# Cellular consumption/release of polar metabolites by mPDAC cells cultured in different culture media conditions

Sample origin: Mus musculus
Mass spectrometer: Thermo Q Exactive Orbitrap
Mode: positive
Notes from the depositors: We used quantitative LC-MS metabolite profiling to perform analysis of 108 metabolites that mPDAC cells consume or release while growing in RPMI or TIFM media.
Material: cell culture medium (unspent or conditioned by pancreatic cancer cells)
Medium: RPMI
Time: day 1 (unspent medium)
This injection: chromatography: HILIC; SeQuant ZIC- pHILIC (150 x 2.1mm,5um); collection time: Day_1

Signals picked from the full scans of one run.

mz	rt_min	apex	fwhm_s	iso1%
98.804	8.05	1.6e5	8	-
74.852	8.05	1.3e5	19	-
88.801	8.05	1.3e5	13	-
74.221	8.05	1.1e5	14	-
85.198	8.05	1.1e5	6	-
74.210	8.05	1.0e5	11	-
638.264	8.07	3.7e5	15	-
335.121	8.07	2.8e5	8	-
300.106	8.07	2.7e5	14	-
359.219	8.07	2.1e5	15	-
206.269	8.07	1.5e5	12	-
360.172	8.07	1.4e5	9	-
93.019	8.07	1.2e5	7	-
74.234	8.07	9.9e4	8	-
287.153	8.09	2.9e5	9	-
333.170	8.09	2.8e5	19	-
85.220	8.09	1.8e5	14	-
98.808	8.09	1.5e5	9	-
149.338	8.09	1.3e5	12	-
495.137	8.09	1.2e5	19	-
88.810	8.09	9.4e4	8	-
443.245	8.11	5.3e5	11	-
437.232	8.11	4.9e5	6	-
219.133	8.11	2.4e5	8	-
85.213	8.11	1.6e5	18	-
433.242	8.11	1.5e5	8	-
122.072	8.13	5.8e5	6	-
367.129	8.13	5.3e5	11	-
99.056	8.13	4.7e5	183	-
556.234	8.13	4.1e5	12	-
527.098	8.13	3.2e5	14	-
423.124	8.13	2.7e5	12	-
666.305	8.13	2.1e5	7	-
195.122	8.13	1.9e5	97	-
90.092	8.13	1.8e5	27	-
201.088	8.13	1.8e5	29	-
424.000	8.13	1.8e5	9	-
145.098	8.13	1.7e5	55	-
437.019	8.13	1.6e5	6	-
448.124	8.15	3.3e5	14	-
